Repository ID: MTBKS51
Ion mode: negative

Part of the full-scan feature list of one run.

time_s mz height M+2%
267 855.265 7.1e0 -
267 162.831 5.1e0 -
267 866.240 8.1e0 -
267 121.026 4.4e0 -
268 183.017 1.9e1 -
268 103.921 1.2e1 -
268 172.829 1.1e1 -
268 178.978 7.1e0 -
268 135.903 5.1e0 -
268 617.252 4.6e1 -
268 633.255 3.0e1 -
268 830.299 1.7e1 -
268 729.235 9.9e0 -
269 815.299 1.0e1 -
270 635.173 1.3e1 -
270 543.050 5.4e1 -
270 532.985 2.7e1 -
270 445.033 2.0e1 -
271 525.048 3.9e1 -
271 529.971 3.1e1 -
271 451.057 3.0e1 -
271 152.895 2.5e1 -
271 226.877 2.3e1 -
271 977.111 2.2e1 -
271 484.059 2.1e1 -
271 547.989 5.3e1 -
271 332.011 2.2e1 -
271 777.246 1.9e1 -
271 128.032 1.6e1 -
272 116.930 4.9e1 -
272 146.046 3.6e1 -
272 289.080 3.5e1 -
272 514.190 5.5e1 -
272 134.991 7.1e0 -
273 754.217 2.0e1 -
273 168.840 1.3e1 -
273 103.925 1.1e1 -
273 520.076 4.2e1 -
273 486.120 2.8e1 -
273 115.921 1.0e1 -
274 753.225 4.4e1 -
274 488.121 1.6e1 -
274 115.917 1.4e1 -
274 206.970 7.1e0 -
274 528.114 3.4e1 -
274 473.156 3.2e1 -
274 492.094 1.2e1 -
275 753.213 3.6e1 -
275 183.014 2.4e1 -
275 647.033 2.3e1 -
276 666.049 4.3e1 -
276 1209.243 4.0e1 -
276 674.067 3.9e1 -
277 613.124 5.1e1 -
277 603.599 4.1e1 -
277 694.109 1.0e1 -
277 640.154 4.9e1 -
277 581.180 3.5e1 -
277 793.004 3.1e1 -
277 702.025 2.8e1 -
277 669.045 2.2e1 -
277 661.120 1.6e1 -
278 726.066 2.5e1 -
278 777.012 2.0e1 -
278 593.162 1.6e1 -
278 580.655 1.1e1 -
278 681.080 2.5e1 -
278 737.969 9.1e0 -
278 101.942 6.1e0 -
279 959.375 5.0e1 -
279 975.361 3.5e1 -
279 907.324 2.6e1 -
279 955.318 5.1e0 -
279 975.384 4.8e1 -
280 339.122 1.4e1 -
280 618.107 4.1e1 -
280 103.915 1.0e1 -
281 570.096 1.9e1 -
281 557.165 1.6e1 -
281 115.920 1.3e1 -
281 153.090 1.2e1 -
281 671.078 6.1e0 -
282 607.163 4.2e1 -
282 330.146 2.2e1 -
282 611.126 7.3e0 -
282 620.115 4.8e1 -
282 717.265 4.4e1 -
282 102.950 2.0e1 -
282 514.176 2.0e1 -
283 759.228 1.3e1 -
283 419.133 1.4e1 -
284 771.233 5.2e1 -
284 117.932 6.1e0 -
284 118.991 8.1e0 -
284 174.879 7.1e0 -
285 555.219 1.9e1 -
285 548.176 2.0e1 -
285 170.836 1.9e1 -
285 178.980 1.1e1 -
285 759.257 1.0e1 -
285 405.167 8.1e0 -
286 207.014 3.1e1 -
286 555.227 1.4e1 -
286 125.873 1.2e1 -
286 146.935 1.2e1 -
286 113.027 6.1e0 -
286 718.275 2.0e1 -
287 717.282 4.5e1 -
287 807.293 1.2e1 -
287 159.877 5.1e0 -
287 385.146 3.3e1 -
287 183.016 2.1e1 -
287 103.919 1.1e1 -
287 100.930 7.1e0 -
288 632.083 2.3e1 -
288 775.258 5.1e0 -
288 559.055 1.9e1 -
288 371.115 1.8e1 -
288 431.186 7.2e0 -
289 389.122 5.4e1 -
289 595.196 2.1e1 -
289 518.070 1.3e1 -
289 195.061 7.1e0 -
289 585.182 3.1e1 -
289 193.047 2.3e1 -
289 179.055 1.5e1 -
289 650.161 1.5e1 -
289 584.141 1.4e1 -
290 665.150 2.8e1 -
290 146.940 1.2e1 -
290 117.924 9.1e0 -
290 162.981 7.2e0 -
290 649.177 4.1e1 -
290 753.225 3.2e1 -
291 168.837 1.2e1 -
291 137.009 5.1e1 -
292 565.189 3.8e1 -
292 965.327 1.8e1 -
293 116.927 6.0e1 -
294 800.107 5.5e1 -
294 769.040 4.2e1 -
294 807.316 3.7e1 -
294 135.045 2.9e1 -
294 1077.159 1.9e1 -
294 477.075 8.7e0 -
294 747.051 5.1e1 -
294 239.057 5.0e1 -
294 1075.147 4.9e1 -
294 437.969 4.9e1 -
294 338.060 4.7e1 -
294 711.130 4.4e1 -
294 501.905 4.1e1 -
294 738.061 3.6e1 -
294 1466.138 3.6e1 -
294 764.052 3.1e1 -
294 617.060 2.7e1 -
294 193.051 2.6e1 -
294 115.919 1.7e1 -
294 1093.127 1.0e1 -
295 178.061 5.7e1 -
295 338.067 5.1e1 -
295 695.143 4.7e1 -
295 780.041 3.2e1 -
295 832.976 2.8e1 -
295 446.109 2.7e1 -
295 849.994 2.2e1 -
295 121.029 1.9e1 -
295 729.060 5.9e1 -
295 665.136 5.4e1 -
295 1071.122 4.3e1 -
295 467.931 2.9e1 -
295 172.832 2.4e1 -
295 777.039 2.1e1 -
295 765.039 1.9e1 -
296 473.959 2.9e1 -
296 356.098 1.5e1 -
296 183.013 1.5e1 -
296 516.207 1.2e1 -
296 766.021 3.5e1 -
296 600.918 2.3e1 -
297 351.154 4.8e1 -
297 473.968 3.6e1 -
298 396.975 3.3e1 -
298 617.051 2.8e1 -
298 825.299 1.3e1 -
298 203.938 1.0e1 -
298 468.159 1.0e1 -
299 702.110 6.0e1 -
299 143.952 3.7e1 -
299 802.995 3.2e1 -
299 499.910 3.1e1 -
299 307.167 3.0e1 -
299 680.129 2.9e1 -
299 351.160 2.6e1 -
299 737.057 2.2e1 -
299 785.986 2.0e1 -
299 180.077 1.6e1 -
299 787.991 1.5e1 -
299 135.046 1.3e1 -
299 746.048 1.1e1 -
299 238.044 1.0e1 -
299 187.938 4.1e1 -
299 742.051 2.0e1 -
299 770.028 1.9e1 -
299 198.934 5.7e0 -
300 231.930 2.8e1 -
300 819.230 2.5e1 -
300 203.074 1.2e1 -
300 206.094 9.4e0 -
300 402.127 1.4e1 -
300 168.832 1.3e1 -
301 117.930 8.9e0 -
301 174.830 8.1e0 -
301 358.021 7.1e0 -
301 829.009 7.1e0 -
302 702.102 1.1e1 -
302 134.866 8.1e0 -
303 753.212 2.8e1 -
303 469.196 1.3e1 -
304 672.259 1.4e1 -
304 673.283 9.1e0 -
304 519.187 4.7e1 -
304 618.093 2.6e1 -
304 389.130 2.1e1 -
304 222.055 2.1e1 -
304 662.104 7.1e0 -
305 752.243 5.1e0 -
305 631.237 6.5e0 -
306 445.110 1.3e1 -
306 779.309 9.1e0 -
306 418.109 7.1e0 -
307 172.829 2.0e1 -
307 174.830 1.2e1 -
307 813.300 8.1e0 -
308 409.189 3.4e1 -
308 591.170 3.0e1 -
308 146.937 1.1e1 -
308 218.866 8.8e0 -
308 180.860 6.1e0 -
308 701.098 1.4e1 -
308 115.922 1.4e1 -
308 532.083 1.2e1 -
308 127.871 1.0e1 -
309 514.113 3.1e1 -
309 160.893 6.1e0 -
309 122.058 1.2e1 -
310 257.127 3.1e1 -
310 133.015 2.4e1 -
310 102.947 2.2e1 -
310 162.981 1.0e1 -
310 146.940 8.1e0 -
310 122.891 7.1e0 -
310 428.193 6.1e0 -
310 101.937 6.1e0 -
310 117.927 1.1e1 -
311 401.134 9.1e0 -
311 160.840 7.1e0 -
311 801.277 6.1e0 -
312 533.168 2.8e1 -
312 535.306 1.9e1 -
312 101.027 4.1e0 -
312 353.102 3.2e1 -
312 468.027 2.2e1 -
312 170.832 2.0e1 -
312 103.921 1.5e1 -
312 503.144 9.1e0 -
313 168.837 1.9e1 -
313 632.070 1.0e1 -
313 537.324 1.0e1 -
314 679.146 2.3e1 -
314 515.138 1.7e1 -
314 115.920 1.8e1 -
314 164.044 7.1e0 -
315 732.052 7.1e0 -
315 145.934 6.1e0 -
316 677.133 5.4e1 -
316 416.100 1.7e1 -
316 980.356 1.3e1 -
316 653.106 9.1e0 -
316 751.211 7.1e0 -
317 102.949 2.4e1 -
317 466.084 2.3e1 -
317 172.826 1.2e1 -
317 577.008 2.7e1 -
317 481.085 2.5e1 -
317 745.301 2.1e1 -
317 414.086 1.6e1 -
318 223.057 3.1e1 -
318 532.088 2.1e1 -
318 565.029 7.3e0 -
319 137.007 4.7e1 -
319 187.858 5.1e0 -
319 103.917 1.2e1 -
320 678.143 2.6e1 -
320 420.141 9.1e0 -
320 134.983 7.2e0 -
320 783.305 5.1e0 -
320 889.299 7.1e0 -
320 352.143 6.1e0 -
321 558.222 2.3e1 -
321 797.291 2.2e1 -
321 540.207 9.1e0 -
321 174.827 8.7e0 -
321 183.014 1.6e1 -
321 535.316 1.4e1 -
321 856.341 1.2e1 -
321 118.992 7.1e0 -
322 837.319 6.0e1 -
322 757.258 1.7e1 -
322 100.932 1.3e1 -
322 121.024 5.1e0 -
322 168.837 1.3e1 -
322 743.234 6.1e0 -
323 773.129 5.5e0 -
323 619.326 5.1e0 -
323 730.044 1.4e1 -
323 168.841 1.2e1 -
323 160.841 5.1e0 -
324 102.948 2.9e1 -
324 174.831 1.0e1 -
324 795.274 1.1e1 -
325 118.997 7.1e0 -
325 419.091 5.4e1 -
325 484.062 4.3e1 -
325 179.107 4.3e1 -
326 869.311 8.1e0 -
326 808.027 6.1e0 -
326 117.929 1.5e1 -
326 681.357 1.5e1 -
326 439.073 1.2e1 -
326 599.243 8.2e0 -
326 101.022 6.1e0 -
327 593.186 3.1e1 -
327 367.109 7.8e0 -
327 170.835 2.7e1 -
328 137.007 3.7e1 -
328 901.286 2.0e1 -
328 730.040 1.2e1 -
328 103.919 1.1e1 -
328 174.827 7.9e0 -
328 657.091 7.6e0 -
328 218.861 1.0e1 -
328 853.300 5.6e0 -
329 146.930 9.1e0 -
329 162.980 9.1e0 -
329 561.136 5.1e0 -
329 789.238 8.1e0 -
329 101.939 5.6e0 -
330 183.016 1.4e1 -
330 133.010 7.5e0 -
330 125.873 1.6e1 -
330 178.978 6.1e0 -
330 178.875 6.1e0 -
330 104.927 4.1e0 -
331 660.273 2.0e1 -
331 470.133 5.1e0 -
332 535.307 3.2e1 -
333 127.872 1.1e1 -
333 100.932 1.0e1 -
333 129.875 5.1e0 -
333 825.319 1.3e1 -
334 112.983 7.1e0 -
334 118.940 5.1e0 -
334 757.224 3.1e1 -
334 115.921 1.4e1 -
334 761.219 9.1e0 -
335 170.833 2.5e1 -
335 536.304 9.1e0 -
336 172.830 2.1e1 -
336 554.102 1.7e1 -
336 180.863 7.1e0 -
337 471.176 1.5e1 -
337 183.008 1.3e1 -
337 623.206 1.2e1 -
339 484.063 1.6e1 -
339 225.112 3.9e1 -
339 207.103 1.0e1 -
339 133.012 9.1e0 -
340 103.914 1.0e1 -
340 128.927 5.1e0 -
341 146.939 1.2e1 -
341 117.929 1.0e1 -
341 112.982 6.1e0 -
341 795.290 5.1e0 -
342 493.099 3.7e1 -
342 543.164 2.9e1 -
342 494.103 3.7e1 -
342 521.327 1.4e1 -
342 179.110 1.2e1 -
342 125.869 1.2e1 -
342 162.979 9.8e0 -
342 118.992 6.1e0 -
343 162.838 1.1e1 -
343 115.918 1.9e1 -
343 647.262 1.8e1 -
343 664.261 1.7e1 -
343 103.920 1.4e1 -
343 183.012 1.4e1 -
343 162.841 1.3e1 -
343 635.286 7.1e0 -
